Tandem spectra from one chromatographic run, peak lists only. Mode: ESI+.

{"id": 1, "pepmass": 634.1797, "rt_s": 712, "ions": {"634.1760": 1000, "226.9538": 150, "158.9670": 82, "631.3971": 81, "90.9814": 55, "438.2863": 54, "432.2726": 42, "632.4050": 38, "409.2677": 38, "446.2906": 36, "475.3093": 34, "496.3306": 33, "99.0836": 30, "554.8723": 29, "439.2847": 29, "504.3261": 29, "424.2689": 28, "461.2959": 27, "583.3887": 27, "490.3094": 26, "402.2621": 26, "447.2888": 26, "431.7794": 25, "381.2365": 24, "482.3139": 24, "489.3280": 24, "453.3071": 23, "467.3106": 23}}

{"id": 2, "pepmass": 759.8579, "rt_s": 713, "ions": {"759.8544": 1000, "740.5082": 79, "117.0951": 74, "740.8375": 57, "175.1366": 56, "740.1724": 53, "438.2895": 52, "431.2789": 50, "489.3221": 48, "505.3318": 47, "460.3029": 45, "409.2708": 44, "496.8313": 44, "518.3405": 44, "447.2935": 41, "665.4436": 41, "380.2468": 38, "402.2588": 38, "723.4825": 37, "467.3109": 36, "186.1277": 36, "496.3328": 36, "525.3530": 35, "621.4155": 34, "460.8076": 33, "679.4665": 32, "518.8480": 31, "431.7803": 30}}

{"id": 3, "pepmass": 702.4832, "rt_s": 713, "ions": {"226.9554": 1000, "702.4826": 725, "496.3292": 508, "117.0948": 439, "389.2517": 364, "700.4589": 351, "438.2900": 345, "698.9494": 338, "577.3709": 336, "438.7909": 316, "447.2914": 316, "621.4124": 314, "699.9644": 311, "402.2593": 307, "598.4053": 306, "681.9661": 302, "158.9685": 300, "175.1376": 297, "475.3074": 294, "548.3535": 294, "699.4480": 292, "563.3667": 286, "562.3653": 282, "591.3954": 282, "431.2802": 278, "409.2684": 273, "679.4667": 269, "133.0896": 267}}

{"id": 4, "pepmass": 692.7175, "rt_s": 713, "ions": {"692.7131": 1000, "475.3056": 71, "689.4528": 68, "410.2596": 65, "526.3455": 59, "570.3729": 59, "569.3819": 56, "117.0949": 55, "555.3683": 54, "643.4360": 54, "563.3629": 53, "461.2935": 51, "175.1346": 50, "505.3282": 49, "497.3240": 49, "577.8810": 48, "540.3571": 45, "689.7158": 45, "177.1143": 45, "115.0791": 44, "493.3026": 44, "688.9581": 43, "496.3336": 43, "476.3056": 42, "525.3468": 42, "395.2501": 42, "511.8426": 42, "453.2819": 41}}

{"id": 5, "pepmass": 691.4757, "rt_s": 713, "ions": {"691.4664": 1000, "689.2084": 865, "689.4577": 818, "688.9660": 738, "226.9553": 590, "496.3312": 473, "482.3117": 451, "562.3715": 449, "511.3328": 432, "446.2882": 428, "402.2617": 393, "577.3818": 387, "555.3647": 375, "497.3214": 373, "554.3716": 373, "621.4105": 371, "468.3045": 367, "583.3973": 363, "133.0889": 361, "525.3362": 350, "144.0806": 342, "612.4075": 338, "438.2894": 326, "548.3575": 326, "689.7189": 326, "463.2855": 324, "157.1273": 320, "541.3513": 314}}

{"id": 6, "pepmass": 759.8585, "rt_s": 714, "ions": {"759.8541": 1000, "467.3099": 61, "447.2919": 59, "117.0942": 54, "409.2665": 52, "438.2878": 49, "679.4628": 48, "496.3286": 47, "402.2598": 45, "489.3212": 44, "737.4981": 43, "518.3426": 43, "563.3727": 42, "431.2796": 41, "740.5090": 39, "175.1361": 37, "375.2390": 36, "460.3004": 35, "740.8414": 34, "99.0843": 33, "525.3505": 33, "389.2530": 31, "380.2463": 31, "549.3597": 31, "491.3197": 30, "547.3613": 29, "518.8466": 29, "505.3355": 29}}

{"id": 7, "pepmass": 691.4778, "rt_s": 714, "ions": {"689.4503": 1000, "691.4730": 979, "689.2133": 876, "467.3026": 707, "621.4052": 702, "688.9533": 702, "226.9521": 654, "569.8788": 649, "417.2667": 628, "403.2544": 604, "446.2778": 591, "688.4618": 591, "117.0946": 583, "554.3657": 578, "449.2742": 536, "409.2668": 520, "671.1970": 520, "511.8400": 493, "584.3897": 493, "569.3713": 488, "489.3203": 480, "526.3348": 480, "493.2999": 478, "563.3639": 478, "388.2487": 472, "115.0789": 470, "656.4404": 467, "402.2559": 459}}

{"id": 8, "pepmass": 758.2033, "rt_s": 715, "ions": {"460.3028": 1000, "117.0944": 944, "447.2930": 929, "409.2687": 830, "737.5060": 794, "518.3455": 792, "755.1786": 739, "621.4169": 732, "489.3250": 724, "467.3134": 723, "433.2781": 698, "389.2503": 688, "438.2885": 636, "402.2591": 631, "375.2341": 625, "563.3771": 614, "496.3271": 600, "505.3286": 597, "175.1369": 579, "157.1239": 575, "460.8102": 572, "431.2803": 555, "525.3529": 555, "756.4902": 540, "679.4594": 520, "491.3219": 519, "547.3642": 502, "740.5046": 497}}

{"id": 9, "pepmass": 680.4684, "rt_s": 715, "ions": {"677.4085": 1000, "678.2064": 883, "677.4589": 558, "677.9532": 540, "678.4387": 451, "678.7012": 335, "677.2073": 330, "677.7072": 288, "676.9626": 221, "439.2810": 211, "678.9496": 204, "526.3420": 181, "446.2832": 167, "511.3370": 154, "496.3301": 149, "635.4133": 149, "432.2629": 147, "667.1939": 147, "667.4481": 146, "175.1357": 140, "461.2954": 137, "555.3658": 134, "680.4699": 133, "431.2739": 131, "497.3207": 131, "577.3745": 129, "117.0965": 127, "645.1768": 127}}

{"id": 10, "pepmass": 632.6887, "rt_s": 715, "ions": {"226.9529": 1000, "158.9666": 438, "525.3549": 405, "380.2509": 353, "554.3659": 304, "496.8374": 282, "467.3026": 281, "496.3291": 278, "519.3315": 278, "583.3923": 278, "447.2918": 272, "99.0862": 270, "460.3006": 261, "431.2749": 260, "461.2904": 253, "497.3252": 241, "621.4092": 239, "373.2391": 234, "526.3500": 232, "579.3753": 225, "518.3382": 219, "371.2403": 204, "467.8110": 201, "432.2658": 200, "90.9815": 194, "525.8568": 191, "409.2680": 188, "489.3125": 184}}

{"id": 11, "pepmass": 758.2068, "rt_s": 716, "ions": {"460.3037": 1000, "467.3097": 893, "117.0947": 881, "409.2649": 799, "489.3214": 782, "433.2787": 763, "723.4831": 720, "438.2886": 686, "496.3289": 629, "679.4559": 618, "447.2925": 611, "175.1370": 599, "431.2821": 596, "737.5026": 581, "505.3357": 573, "489.8242": 563, "518.3417": 553, "467.8062": 519, "554.3751": 519, "525.8520": 515, "402.2590": 504, "496.8357": 500, "233.1781": 491, "605.4088": 489, "525.3548": 480, "547.3671": 476, "563.3762": 467, "549.3610": 466}}

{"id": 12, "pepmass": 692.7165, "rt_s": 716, "ions": {"692.7122": 1000, "117.0950": 65, "157.1259": 63, "468.3047": 57, "689.4594": 57, "511.3357": 56, "432.2699": 55, "439.2759": 54, "598.4006": 52, "496.3239": 51, "569.3763": 48, "226.9544": 48, "417.2672": 48, "410.2566": 46, "526.3387": 46, "628.4116": 46, "388.2555": 44, "681.4481": 44, "475.3066": 43, "467.3065": 43, "175.1382": 42, "186.1275": 42, "505.3306": 41, "547.3629": 40, "621.4112": 40, "518.3391": 39, "431.2754": 39, "555.8647": 38}}

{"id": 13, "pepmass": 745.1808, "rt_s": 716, "ions": {"745.1790": 1000, "725.8308": 358, "725.4957": 320, "726.1659": 195, "467.3091": 97, "737.4992": 92, "496.3299": 86, "726.4997": 83, "447.2907": 80, "554.3717": 79, "679.4581": 76, "438.2888": 73, "409.2690": 73, "117.0952": 66, "621.4160": 64, "525.3534": 61, "389.2529": 59, "505.3336": 58, "563.3738": 56, "380.2482": 53, "496.8342": 51, "175.1359": 51, "186.1274": 48, "583.3904": 46, "467.8110": 44, "351.2249": 43, "738.5101": 42, "525.8555": 41}}

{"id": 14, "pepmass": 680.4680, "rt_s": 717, "ions": {"677.4059": 1000, "678.4495": 811, "677.4608": 656, "677.9492": 631, "678.2043": 580, "677.2064": 576, "555.3657": 308, "475.3076": 304, "676.9517": 285, "511.3320": 270, "438.2908": 268, "504.3226": 264, "133.0882": 250, "482.3135": 234, "562.3724": 226, "570.3715": 222, "606.9030": 220, "446.7917": 187, "89.0646": 186, "432.2667": 186, "468.3013": 184, "115.0801": 177, "483.8098": 177, "635.4244": 175, "99.0838": 171, "497.3172": 171, "519.8311": 164, "431.2710": 162}}

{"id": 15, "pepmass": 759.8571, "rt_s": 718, "ions": {"759.8533": 1000, "489.3209": 55, "518.3422": 51, "460.3026": 50, "438.2873": 46, "496.3287": 46, "117.0949": 44, "467.3094": 43, "402.2594": 42, "447.2909": 42, "431.2799": 42, "525.3481": 36, "563.3746": 35, "679.4572": 35, "389.2512": 35, "547.3602": 35, "409.2662": 34, "491.3195": 34, "433.2746": 34, "175.1362": 33, "467.8090": 32, "576.3837": 32, "737.4990": 31, "549.3579": 30, "518.8422": 29, "380.2454": 29, "723.4833": 29, "489.8248": 28}}

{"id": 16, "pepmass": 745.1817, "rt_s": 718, "ions": {"745.1769": 1000, "725.8314": 173, "725.4971": 163, "726.1648": 98, "467.3094": 96, "438.2875": 92, "496.3315": 85, "409.2674": 84, "679.4573": 76, "737.5009": 72, "563.3737": 68, "447.2927": 65, "505.3319": 63, "525.3489": 62, "380.2496": 56, "496.8317": 54, "117.0945": 53, "726.5016": 53, "554.3720": 51, "389.2505": 50, "621.4170": 49, "467.8111": 47, "438.7900": 46, "409.7699": 46, "186.1268": 38, "175.1364": 36, "525.8517": 33, "738.5009": 32}}

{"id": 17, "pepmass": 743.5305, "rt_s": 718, "ions": {"740.5012": 1000, "725.4957": 690, "725.8318": 667, "740.8405": 577, "740.1703": 559, "737.5004": 518, "679.4552": 493, "467.3078": 464, "496.3308": 442, "438.2883": 424, "447.2907": 422, "525.3499": 403, "505.3315": 403, "117.0948": 400, "380.2471": 396, "621.4205": 374, "409.2675": 351, "389.2488": 334, "726.1621": 305, "741.1723": 304, "740.2400": 292, "554.3707": 289, "563.3762": 270, "175.1356": 261, "467.8091": 249, "496.8329": 235, "351.2231": 231, "583.3931": 212}}

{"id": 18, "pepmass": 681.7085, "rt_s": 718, "ions": {"681.7045": 1000, "678.4487": 66, "446.2859": 52, "417.2644": 47, "439.2818": 44, "548.3516": 43, "177.1162": 43, "133.0898": 42, "388.2448": 38, "570.3750": 38, "409.2684": 38, "613.4026": 38, "117.0940": 37, "678.2070": 36, "453.7950": 34, "526.3400": 33, "468.3004": 33, "562.3700": 33, "453.2953": 33, "679.4579": 32, "497.3132": 32, "541.3546": 31, "461.2918": 31, "157.1240": 31, "512.3231": 31, "389.2481": 30, "555.3633": 30, "562.8655": 30}}

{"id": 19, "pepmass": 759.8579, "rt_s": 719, "ions": {"759.8530": 1000, "460.3021": 59, "438.2874": 57, "489.3224": 57, "496.3286": 53, "409.2681": 52, "117.0943": 49, "447.2935": 49, "518.3411": 48, "737.4997": 47, "431.2794": 47, "467.3070": 44, "402.2598": 44, "389.2484": 37, "679.4563": 37, "547.3588": 37, "621.4139": 36, "175.1357": 34, "723.4834": 34, "467.8125": 34, "525.3494": 34, "607.4000": 31, "665.4423": 30, "489.8233": 30, "433.2754": 28, "99.0852": 27, "505.3336": 26, "491.3156": 26}}

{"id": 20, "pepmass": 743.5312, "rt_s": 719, "ions": {"740.4999": 1000, "467.3095": 756, "438.2893": 730, "447.2941": 706, "525.3486": 692, "737.4943": 662, "409.2687": 634, "725.4976": 630, "496.3286": 617, "679.4587": 580, "740.1726": 550, "389.2504": 528, "621.4150": 526, "505.3331": 518, "380.2477": 505, "117.0948": 465, "725.8320": 449, "554.3675": 431, "740.8389": 424, "175.1357": 402, "563.3749": 384, "740.2414": 375, "467.8084": 331, "438.7898": 312, "738.5012": 306, "740.7435": 298, "525.8527": 281, "233.1758": 280}}

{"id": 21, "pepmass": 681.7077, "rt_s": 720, "ions": {"681.7041": 1000, "461.2892": 51, "540.3547": 51, "533.3497": 49, "541.3459": 48, "678.4150": 42, "511.3309": 41, "475.3009": 41, "446.2851": 39, "460.2994": 39, "117.0936": 39, "482.3146": 38, "505.3360": 37, "562.3658": 37, "447.2860": 37, "666.2088": 37, "679.4618": 36, "133.0894": 35, "555.3622": 35, "678.1997": 35, "417.2650": 35, "374.2302": 35, "569.3760": 34, "526.3405": 33, "453.2941": 33, "483.3162": 32, "519.3263": 31, "115.0798": 31}}

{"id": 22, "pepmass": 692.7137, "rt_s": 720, "ions": {"692.7111": 1000, "583.3932": 80, "563.3685": 76, "540.3597": 68, "409.2666": 67, "99.0846": 66, "226.9528": 65, "584.3854": 64, "431.2813": 63, "175.1362": 62, "607.3948": 61, "467.3080": 60, "496.3245": 59, "613.4092": 56, "447.2900": 55, "612.4142": 54, "438.2918": 52, "525.3428": 52, "89.0629": 52, "438.7867": 52, "681.4424": 51, "689.4461": 51, "489.3163": 50, "518.3442": 50, "533.3461": 50, "505.3382": 46, "679.4591": 45, "157.1254": 45}}

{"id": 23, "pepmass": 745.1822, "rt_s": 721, "ions": {"745.1768": 1000, "438.2871": 108, "467.3077": 98, "496.3289": 91, "409.2664": 86, "447.2919": 84, "737.4984": 76, "380.2467": 72, "621.4161": 69, "525.3506": 67, "679.4598": 64, "389.2517": 61, "467.8083": 61, "505.3329": 58, "563.3751": 56, "117.0939": 55, "496.8311": 54, "554.3686": 50, "438.7906": 46, "725.4950": 45, "525.8538": 44, "175.1358": 41, "554.8725": 37, "583.3915": 36, "186.1268": 33, "725.8325": 31, "233.1759": 31, "409.7681": 31}}

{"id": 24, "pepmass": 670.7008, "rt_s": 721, "ions": {"670.6993": 1000, "667.4454": 85, "667.1981": 81, "555.3653": 53, "526.3391": 49, "446.2846": 47, "519.3362": 46, "562.3670": 46, "226.9549": 44, "381.2386": 42, "540.3539": 42, "388.2417": 40, "497.3183": 40, "666.9572": 40, "504.3269": 39, "405.2496": 38, "468.2995": 38, "117.0953": 37, "439.2835": 35, "667.6923": 34, "591.8924": 33, "424.2768": 33, "403.2480": 32, "504.8260": 32, "563.3691": 32, "620.4125": 32, "591.3904": 31, "133.0893": 31}}

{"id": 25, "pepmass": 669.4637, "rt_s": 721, "ions": {"666.2034": 1000, "666.4542": 921, "666.7075": 617, "665.9553": 556, "666.9576": 399, "667.4417": 362, "667.2029": 280, "226.9528": 224, "504.3269": 166, "417.2617": 139, "453.2892": 137, "410.2578": 127, "533.3500": 124, "584.3760": 122, "89.0642": 121, "540.3555": 121, "548.3525": 121, "158.9679": 115, "175.1357": 112, "468.2993": 108, "446.2806": 99, "439.2809": 98, "519.3319": 97, "117.0955": 96, "591.3908": 96, "475.3089": 93, "555.8641": 90, "381.2413": 89}}

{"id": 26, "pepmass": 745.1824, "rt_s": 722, "ions": {"745.1786": 1000, "438.2888": 108, "467.3089": 104, "409.2669": 88, "496.3294": 87, "447.2923": 77, "737.4998": 75, "679.4574": 66, "389.2513": 60, "525.3515": 60, "563.3734": 58, "621.4163": 58, "467.8117": 55, "380.2461": 55, "505.3350": 53, "554.3704": 53, "438.7919": 51, "117.0947": 51, "525.8519": 48, "496.8312": 44, "583.3915": 41, "175.1357": 34, "738.5047": 34, "409.7693": 33, "554.8701": 31, "351.2278": 29, "186.1272": 29, "583.8932": 27}}

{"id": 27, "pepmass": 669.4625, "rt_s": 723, "ions": {"666.4561": 1000, "666.2062": 943, "665.9557": 684, "666.7083": 562, "666.9559": 295, "667.2030": 263, "226.9540": 234, "667.4406": 176, "533.3433": 168, "417.2624": 144, "158.9676": 139, "395.2520": 130, "432.2748": 126, "584.3873": 121, "439.2746": 120, "117.0925": 114, "438.2836": 111, "511.3356": 110, "447.2920": 109, "482.3166": 101, "651.4245": 101, "410.2606": 100, "391.2300": 99, "562.8715": 99, "667.6910": 99, "505.3290": 96, "108.0890": 96, "569.3711": 94}}

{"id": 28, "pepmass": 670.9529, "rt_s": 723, "ions": {"670.9489": 1000, "669.4282": 89, "667.4376": 62, "584.3849": 58, "591.3893": 52, "533.3459": 52, "504.3264": 50, "489.3201": 49, "475.3099": 48, "403.2508": 48, "533.8557": 48, "417.2668": 47, "613.4099": 46, "497.3246": 45, "460.2962": 44, "99.0850": 43, "526.3444": 42, "388.2431": 41, "395.2509": 41, "467.3087": 41, "157.1251": 40, "432.2659": 39, "424.2718": 39, "438.2857": 38, "461.2984": 38, "468.2981": 38, "511.3310": 38, "598.3984": 37}}

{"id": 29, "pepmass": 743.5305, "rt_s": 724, "ions": {"467.3099": 1000, "438.2892": 979, "496.3303": 949, "737.5001": 916, "447.2931": 865, "679.4591": 857, "525.3519": 811, "409.2679": 764, "621.4174": 747, "505.3353": 735, "117.0949": 659, "389.2531": 636, "380.2467": 628, "563.3757": 609, "554.3712": 555, "496.8323": 504, "175.1364": 500, "438.7910": 466, "525.8524": 466, "467.8131": 457, "740.4955": 416, "186.1268": 407, "409.7713": 390, "583.3922": 386, "740.2432": 377, "738.5051": 346, "351.2256": 343, "554.8755": 295}}

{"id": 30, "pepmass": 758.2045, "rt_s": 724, "ions": {"438.2888": 1000, "489.3205": 901, "496.3301": 848, "117.0951": 806, "467.3083": 792, "447.2930": 720, "409.2686": 697, "431.2778": 686, "518.3452": 675, "737.5020": 661, "402.2627": 659, "175.1360": 658, "460.3036": 624, "679.4584": 604, "563.3754": 587, "607.4050": 570, "505.3353": 567, "389.2520": 566, "723.4884": 546, "491.3203": 539, "547.3646": 528, "433.2772": 523, "375.2350": 485, "489.8240": 468, "380.2472": 465, "157.1248": 460, "525.3487": 459, "621.4172": 456}}

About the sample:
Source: Mus musculus
MS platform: impact
Preparation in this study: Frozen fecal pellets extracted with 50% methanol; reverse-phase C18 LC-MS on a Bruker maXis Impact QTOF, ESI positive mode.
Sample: latitude and longitude as deposited: 32.84 N, 117.26 W; treatment: uninfected control; health: healthy; method: LC-MS C18 positive ESI, maXis Impact; extract: 50% methanol; material: feces; infection phase: post; time: day 7 post-infection
Repository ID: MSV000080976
